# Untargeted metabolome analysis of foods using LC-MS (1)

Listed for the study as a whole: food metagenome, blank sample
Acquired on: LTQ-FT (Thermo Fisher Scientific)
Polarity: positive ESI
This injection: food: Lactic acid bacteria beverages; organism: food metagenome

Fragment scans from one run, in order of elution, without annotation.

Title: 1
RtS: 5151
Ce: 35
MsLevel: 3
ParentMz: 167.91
mzs: [107.9509,109.9756,125.9528,137.9974,140.0592,150.0045]
intensities: [82,282,1000,310,32,571]

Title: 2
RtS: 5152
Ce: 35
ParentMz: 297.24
mzs: [196.9803,225.1417,227.0201,237.1096,239.1091,243.1089,261.2115,279.1692,280.2407]
intensities: [47,40,31,33,100,67,78,1000,30]

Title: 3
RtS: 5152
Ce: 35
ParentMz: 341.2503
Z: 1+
mzs: [307.3506,325.2736]
intensities: [77,1000]

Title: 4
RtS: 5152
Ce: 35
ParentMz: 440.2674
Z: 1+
mzs: [140.9559,144.9009,155.1842,166.8677,211.0585,225.2250,228.9465,277.1378,287.3365,325.3406,327.1393,351.2287,353.2902,377.1736,379.8955,391.0830,396.1114,404.1258,405.2630,407.9916,409.3352,421.7589,422.4341,425.2920]
intensities: [51,86,95,142,210,143,82,169,111,70,95,298,457,167,142,70,236,63,202,170,63,523,1000,285]

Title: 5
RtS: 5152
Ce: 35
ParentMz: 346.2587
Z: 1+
mzs: [121.0793,146.8387,149.0197,151.0509,157.0806,160.0276,168.8234,192.9309,199.0683,208.7724,210.9174,211.8014,217.0929,223.2220,226.0939,239.0755,246.8695,251.0019,253.0097,279.2505,297.1385,305.1428,313.9939,314.8151,316.2927,318.2589,319.3035,329.2500]
intensities: [283,134,274,224,180,197,156,229,150,254,138,146,443,230,287,296,305,233,841,1000,342,185,199,291,492,263,267,804]

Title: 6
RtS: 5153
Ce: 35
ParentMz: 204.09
mzs: [95.8586,113.9036,126.0502,126.9540,137.9397,143.8872,144.8229,149.8868,155.9852,162.0064,168.0354,186.0405]
intensities: [78,443,456,77,129,1000,88,75,224,66,875,512]

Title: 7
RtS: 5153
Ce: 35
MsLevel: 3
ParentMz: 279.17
mzs: [92.7757,109.0374,119.1250,125.1408,137.0490,154.8546,159.0970,161.1942,169.1308,173.1647,175.2910,177.1817,179.2191,180.9303,183.0259,190.9613,195.1879,201.2648,203.2588,208.9698,215.2006,217.2701,221.2482,235.1023,237.3614,243.1883,251.3037,261.2773]
intensities: [55,82,153,85,161,114,85,265,198,193,89,211,149,112,235,57,91,230,81,211,75,174,792,72,368,875,222,1000]

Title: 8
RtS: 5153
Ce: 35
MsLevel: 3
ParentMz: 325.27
mzs: [108.9853,130.9324,134.9723,145.0306,156.9689,170.8360,199.1016,200.9915,231.1367,247.3047,249.2556,283.4214,297.1297,307.3093]
intensities: [55,46,43,42,152,79,41,61,42,272,36,40,50,1000]

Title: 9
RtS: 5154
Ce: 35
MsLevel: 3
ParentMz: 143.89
mzs: [125.9644]
intensities: [1000]

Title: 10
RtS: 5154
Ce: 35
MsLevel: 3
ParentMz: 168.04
mzs: [97.9919,109.7842,125.9738,137.9768,149.9810]
intensities: [51,697,795,265,1000]

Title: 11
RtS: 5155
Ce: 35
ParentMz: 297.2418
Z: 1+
mzs: [196.9814,237.2097,239.1154,243.0462,251.1690,261.1877,279.1553]
intensities: [38,39,79,32,30,59,1000]

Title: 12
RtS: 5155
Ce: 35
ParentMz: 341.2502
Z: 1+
mzs: [307.2269,325.2335]
intensities: [122,1000]

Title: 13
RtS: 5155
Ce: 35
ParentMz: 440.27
mzs: [147.1442,205.1459,237.1381,281.2743,339.3500,347.1410,353.1845,372.9557,388.1974,389.1737,394.2804,395.4558,408.4942,410.3359,422.1801]
intensities: [415,242,966,223,247,111,829,1000,246,844,186,277,181,110,331]

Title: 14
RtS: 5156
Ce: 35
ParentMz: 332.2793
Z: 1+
mzs: [98.9582,147.1199,149.0723,170.1500,173.0459,216.9372,220.0009,221.2179,227.2466,233.8844,255.2274,261.2654,273.2917,279.1678,283.2034,283.8051,287.7822,300.1159,301.1202,303.2335,304.0488,313.9708,314.9477,323.1218]
intensities: [93,32,183,58,102,95,33,93,202,36,98,151,41,571,66,33,54,128,375,78,115,640,1000,112]

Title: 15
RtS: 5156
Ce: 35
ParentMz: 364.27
mzs: [118.8514,121.1296,136.0839,143.0451,177.0263,184.7851,196.1740,199.1409,203.1461,206.9874,223.2511,233.0224,235.2703,242.9957,248.1852,262.8015,277.1644,300.3405,305.1204,314.9801,318.1510,326.9824,329.2901,333.1426,335.1901,346.1863,347.2934]
intensities: [43,243,127,138,167,283,292,131,169,125,65,132,141,74,38,63,208,204,457,208,183,266,222,62,80,1000,728]

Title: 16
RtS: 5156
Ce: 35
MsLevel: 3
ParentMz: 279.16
mzs: [90.8121,108.9898,113.0898,121.0774,136.9599,141.1452,147.1716,149.1730,151.0232,154.9717,165.0509,169.0417,173.1624,177.1971,183.0896,190.9886,195.0640,201.2559,203.2087,205.0950,219.1600,221.1709,232.9915,235.1795,237.2537,243.2000,261.2914,270.2870]
intensities: [58,58,59,58,77,48,54,69,86,73,128,270,73,92,115,60,66,72,106,97,47,142,68,83,204,350,1000,55]

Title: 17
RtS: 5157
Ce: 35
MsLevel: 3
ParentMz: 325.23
mzs: [117.1697,121.2314,126.4827,128.9737,131.0291,136.8270,167.2473,169.3943,171.0928,174.6756,185.0078,187.1481,195.1654,219.4203,229.2160,247.1302,249.5671,261.1241,265.2245,307.1179]
intensities: [148,108,61,115,150,72,96,181,34,193,87,93,115,55,43,239,110,103,57,1000]

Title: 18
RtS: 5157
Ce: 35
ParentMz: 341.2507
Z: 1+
mzs: [245.2928,247.2942,323.2745]
intensities: [54,67,1000]

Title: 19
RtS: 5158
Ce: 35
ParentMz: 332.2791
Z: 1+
mzs: [100.9416,121.0370,158.8974,160.9968,177.0913,180.9960,199.0112,209.1245,213.0304,225.2199,227.0674,237.2141,239.1805,242.2841,243.2333,245.8381,257.1116,282.2335,283.2434,286.0329,296.3376,301.0513,309.1073,314.2720,314.9391]
intensities: [56,69,136,115,156,77,80,222,159,130,184,77,42,151,101,118,66,155,156,42,154,50,55,1000,354]

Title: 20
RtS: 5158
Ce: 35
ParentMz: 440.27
mzs: [147.0471,163.2051,237.2294,239.2698,239.9633,265.1970,280.3116,307.9260,322.1043,326.1866,339.2575,346.1111,368.3943,387.1032,391.4632,404.9781,409.2871,410.2886,422.3716,423.0345]
intensities: [42,38,37,46,33,51,32,33,33,68,130,37,167,60,33,84,30,107,1000,58]

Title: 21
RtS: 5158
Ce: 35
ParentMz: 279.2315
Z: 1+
mzs: [100.0894,109.1163,110.0198,121.0762,125.0036,131.1391,133.1693,134.0145,138.0599,149.0180,152.0766,160.0905,173.1532,187.2122,191.1974,192.0939,196.0480,206.0009,208.2231,210.2675,223.9540,235.1842,238.2474,244.2386,245.1190,249.1664,262.2618,263.3277]
intensities: [72,204,174,63,88,193,63,92,68,119,264,212,79,64,51,60,150,58,54,162,332,85,195,559,200,564,1000,679]

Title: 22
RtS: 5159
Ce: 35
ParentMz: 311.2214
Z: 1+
mzs: [253.0506,275.0847,293.2389]
intensities: [83,76,1000]

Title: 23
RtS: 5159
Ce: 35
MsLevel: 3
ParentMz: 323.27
mzs: [119.1365,121.1798,130.8914,133.0992,140.9488,152.9672,154.9443,156.9529,168.9711,179.0241,181.1082,183.0073,189.0860,195.3824,197.1976,205.0274,211.1231,227.1801,245.2505,247.2850,265.2000,267.3223,277.2321,281.1504,287.3723,295.3512,303.3580,305.2516]
intensities: [131,49,45,62,53,86,44,54,221,43,83,396,76,45,467,92,77,71,171,262,49,112,52,70,212,159,62,1000]

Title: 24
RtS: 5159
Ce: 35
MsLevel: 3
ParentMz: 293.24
mzs: [137.1286,181.1411,209.3369,219.3712,235.4197,239.3238,251.1816,275.3137]
intensities: [415,624,514,141,243,259,419,1000]

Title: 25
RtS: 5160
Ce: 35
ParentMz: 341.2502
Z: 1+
mzs: [121.0138,245.1842,247.2452,305.3640,323.3564]
intensities: [35,34,73,36,1000]

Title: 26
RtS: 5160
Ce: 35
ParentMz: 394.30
mzs: [152.9612,185.0893,215.0083,232.9962,241.1633,251.2351,253.1140,270.9835,272.1384,280.9440,297.0599,304.1860,306.2403,333.7384,335.1055,341.2398,344.9857,346.2282,348.2011,348.9696,358.0656,359.0356,363.2758,365.1016,376.3021,377.1154,385.0324]
intensities: [95,126,130,204,83,127,189,78,49,53,142,268,124,101,77,795,75,62,134,87,49,470,266,193,1000,791,49]

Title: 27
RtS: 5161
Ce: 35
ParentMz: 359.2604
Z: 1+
mzs: [219.1325,251.1164,265.2702,310.0511,313.2361,323.0412,327.7000,341.3215]
intensities: [34,104,94,80,46,61,39,1000]

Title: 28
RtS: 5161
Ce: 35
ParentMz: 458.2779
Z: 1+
mzs: [210.8341,211.9837,219.8287,238.9747,318.6624,362.6945,391.3623,411.1208,421.9409,423.1246,427.2548,440.1844,441.2323]
intensities: [87,89,51,214,266,130,202,144,163,67,200,1000,193]

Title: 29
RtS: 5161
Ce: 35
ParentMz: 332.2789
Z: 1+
mzs: [110.9269,181.0885,195.2216,197.2109,203.0544,212.1008,212.8368,225.2790,230.1284,239.2403,241.0447,247.3137,252.7758,255.2112,261.2856,276.1168,277.2772,283.1176,286.1104,287.0299,291.0770,295.9982,297.1799,301.1063,304.3264,310.0313,314.1560,315.0659]
intensities: [38,89,273,62,68,40,49,99,73,127,99,52,62,186,87,161,85,391,114,53,198,58,134,528,122,67,892,1000]

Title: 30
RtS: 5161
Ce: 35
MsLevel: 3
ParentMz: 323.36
mzs: [107.1141,111.0106,119.0702,132.9020,139.0057,141.0954,148.9857,156.9690,165.0954,166.8656,169.0889,179.1052,181.3820,183.1242,197.0413,199.4813,205.0807,209.0747,211.2041,225.0909,245.1317,247.3220,263.3033,277.3655,281.4365,287.0503,295.2863,305.4037]
intensities: [153,47,117,70,42,66,86,120,53,50,499,175,129,501,868,53,162,53,121,80,448,349,48,62,120,52,334,1000]

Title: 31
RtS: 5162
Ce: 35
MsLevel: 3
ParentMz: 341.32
mzs: [135.1651,147.3283,165.1286,173.2128,196.6418,233.3711,245.2691,247.3531,251.3249,261.2372,299.2949,305.3188,323.3899]
intensities: [64,82,80,76,64,434,43,48,422,64,287,336,1000]

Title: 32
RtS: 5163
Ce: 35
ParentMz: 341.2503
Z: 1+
mzs: [121.0149,245.2183,247.2428,323.2933]
intensities: [45,44,72,1000]

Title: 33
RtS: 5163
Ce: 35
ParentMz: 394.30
mzs: [122.9853,139.0176,149.0005,150.9680,175.9567,199.1721,215.1918,223.2624,239.1081,253.2828,285.0599,291.9991,302.2448,315.0158,322.1514,334.0538,339.6718,341.3177,345.2168,348.3986,349.1191,352.4003,353.2145,359.0135,363.7653,375.8626]
intensities: [244,59,163,87,58,93,59,111,47,83,82,82,103,135,42,73,244,1000,75,73,52,47,142,31,141,213]

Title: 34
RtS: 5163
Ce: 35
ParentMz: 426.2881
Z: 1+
mzs: [211.0304,237.2509,299.9368,309.0688,328.3908,393.9536,408.4174]
intensities: [207,151,92,88,227,740,1000]

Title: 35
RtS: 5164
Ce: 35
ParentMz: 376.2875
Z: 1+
mzs: [122.1534,148.9879,160.9348,195.2383,222.9675,238.9148,277.0073,327.0489,340.3639,341.2889,345.2635,358.4099,359.2085]
intensities: [32,68,30,44,30,156,39,107,75,1000,111,273,467]

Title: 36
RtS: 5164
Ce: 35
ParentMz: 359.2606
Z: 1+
mzs: [186.9513,247.2367,248.9491,251.2652,253.1620,265.2692,285.2746,295.2028,315.1884,341.2278,350.3959]
intensities: [31,63,59,190,41,111,31,31,39,1000,35]

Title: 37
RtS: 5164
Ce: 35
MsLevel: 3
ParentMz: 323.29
mzs: [120.9368,124.0844,126.6380,129.1534,135.2050,138.7612,143.1427,147.3201,150.9872,157.1535,169.0985,170.9664,173.0251,183.0412,193.1372,197.1864,203.4088,205.2941,211.1075,239.0427,245.0389,246.9789,260.9666,264.9716,281.3432,287.0802,295.3589,305.2041]
intensities: [76,39,44,44,72,34,40,34,130,102,445,49,57,254,97,151,75,116,106,73,180,93,59,68,72,70,137,1000]

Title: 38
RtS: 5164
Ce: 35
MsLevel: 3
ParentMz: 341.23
mzs: [135.0302,145.0137,151.1525,159.1470,172.7244,177.0818,188.2757,211.0813,215.0427,233.2031,244.5176,247.2555,251.3054,257.3672,271.1943,299.3241,313.4700,314.3734,323.2754]
intensities: [137,139,57,53,36,109,61,63,69,128,52,121,315,56,55,150,55,118,1000]

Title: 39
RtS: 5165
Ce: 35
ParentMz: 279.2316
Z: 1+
mzs: [95.0333,109.0017,123.0759,137.1013,141.0635,145.1201,146.9515,149.0705,151.0608,154.9820,159.0646,163.1187,165.0817,166.9615,173.1295,179.0849,181.0711,191.1059,192.9622,195.1826,204.8874,209.1662,219.2222,223.0823,232.9603,237.2045,243.2000,261.2603]
intensities: [138,195,160,172,59,79,122,49,96,98,60,90,131,101,83,140,79,99,55,90,228,101,87,116,58,111,420,1000]

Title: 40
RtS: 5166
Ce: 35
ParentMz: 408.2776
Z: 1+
mzs: [213.1056,245.1743,298.7838,337.1282,341.3508,352.9941,355.2170,357.3037,366.7968,367.6655,390.3882,391.2102,393.9629]
intensities: [211,330,91,406,673,193,601,1000,202,526,891,125,324]

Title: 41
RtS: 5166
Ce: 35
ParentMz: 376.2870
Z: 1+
mzs: [140.8510,150.9565,180.9713,186.8780,190.0882,191.2124,226.9684,237.9767,250.9415,304.3512,310.9265,315.9685,325.2188,327.0370,338.2057,341.2642,345.2136,348.8618,358.6765]
intensities: [55,46,74,33,31,44,103,60,36,34,44,53,55,183,68,1000,119,66,346]

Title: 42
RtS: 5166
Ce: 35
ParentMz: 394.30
mzs: [134.9804,155.1403,241.2497,255.0125,270.8342,285.2697,307.0444,316.3873,325.2293,341.3397,343.1244,344.1093,345.1031,346.3536,347.1391,347.7999,348.7067,356.2700,376.4268,377.4523,380.3725]
intensities: [94,75,94,85,139,50,195,79,345,947,96,107,354,129,109,60,320,89,1000,215,185]

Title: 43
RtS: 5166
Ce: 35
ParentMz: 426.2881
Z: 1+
mzs: [222.2199,243.1626,276.7285,280.2957,282.1313,294.1747,296.1159,311.2251,334.2202,352.3940,357.1327,367.8035,372.6709,377.4331,380.1508,384.1370,390.1520,391.1741,407.3372,408.2694,409.3194,417.3330]
intensities: [39,87,37,81,69,103,38,30,113,83,196,40,38,60,46,58,126,214,174,1000,88,120]

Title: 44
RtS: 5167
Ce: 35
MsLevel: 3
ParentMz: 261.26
mzs: [108.9831,134.9566,146.9463,149.2388,159.0400,161.0927,163.0678,165.2984,172.9756,176.8472,187.0678,203.1931,215.4745,225.3060,233.0485,243.2551]
intensities: [93,76,158,299,215,175,70,68,235,32,108,50,85,68,239,1000]

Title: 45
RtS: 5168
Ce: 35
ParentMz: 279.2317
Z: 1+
mzs: [94.9948,109.0267,123.0680,133.0505,136.9712,145.0802,151.0840,161.0103,163.1106,165.0137,177.1389,179.1136,180.9872,182.9488,187.2185,190.8929,194.9581,196.8929,205.1596,209.1354,215.0573,219.1407,221.2639,223.0180,233.1835,237.2227,243.1884,261.1912]
intensities: [100,96,112,67,129,44,57,72,61,72,82,49,60,61,73,52,102,53,49,130,44,62,98,168,70,64,371,1000]

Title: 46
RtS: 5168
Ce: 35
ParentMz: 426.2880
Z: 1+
mzs: [143.1621,161.1590,163.2063,225.1572,228.1612,258.1015,269.9024,297.9312,307.2442,312.2466,326.3179,328.3337,331.0246,334.3965,336.1848,337.6896,344.0696,355.2521,365.8777,385.6910,390.1738,390.9355,391.7283,406.6866,408.2370,409.3208]
intensities: [64,58,109,109,78,36,43,107,61,63,82,156,131,36,195,45,43,51,77,68,189,168,30,90,1000,132]

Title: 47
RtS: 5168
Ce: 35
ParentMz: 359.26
mzs: [247.1651,265.3259,323.3325,328.3829,341.3923]
intensities: [71,142,82,32,1000]

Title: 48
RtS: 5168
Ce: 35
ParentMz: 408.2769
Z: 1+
mzs: [185.2047,192.9691,253.0595,273.2033,287.1199,299.2767,341.2028,353.2512,358.8912,373.2111,375.2143,376.9729,390.2477,391.0887]
intensities: [82,76,176,69,103,89,1000,76,347,195,241,228,679,309]

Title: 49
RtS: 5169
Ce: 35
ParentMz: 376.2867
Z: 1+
mzs: [201.9445,209.0243,299.1804,311.2527,323.3379,327.0453,335.0264,341.2000,347.3372,358.0690,359.0176]
intensities: [49,34,67,39,111,84,85,1000,46,160,544]

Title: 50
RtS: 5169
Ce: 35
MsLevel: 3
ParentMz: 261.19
mzs: [120.8324,126.8692,135.0818,146.9857,149.2125,163.0961,173.0376,175.1398,181.0815,187.4052,201.1709,203.3302,216.9263,233.2294,243.1134]
intensities: [77,40,85,201,45,274,55,86,61,79,202,65,37,174,1000]

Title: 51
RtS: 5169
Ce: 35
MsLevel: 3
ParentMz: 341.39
mzs: [109.1686,121.0164,134.9566,137.2209,144.9925,149.2284,158.9383,170.9013,172.9667,177.0896,183.0577,187.0815,196.7840,201.2426,225.3733,233.1630,235.2090,247.2583,251.2787,259.1220,271.1705,273.3110,277.3101,280.9686,297.3308,305.2853,313.3553,323.2419]
intensities: [33,123,154,41,67,122,115,49,221,151,60,278,76,221,86,709,64,131,271,175,31,82,45,53,105,101,145,1000]
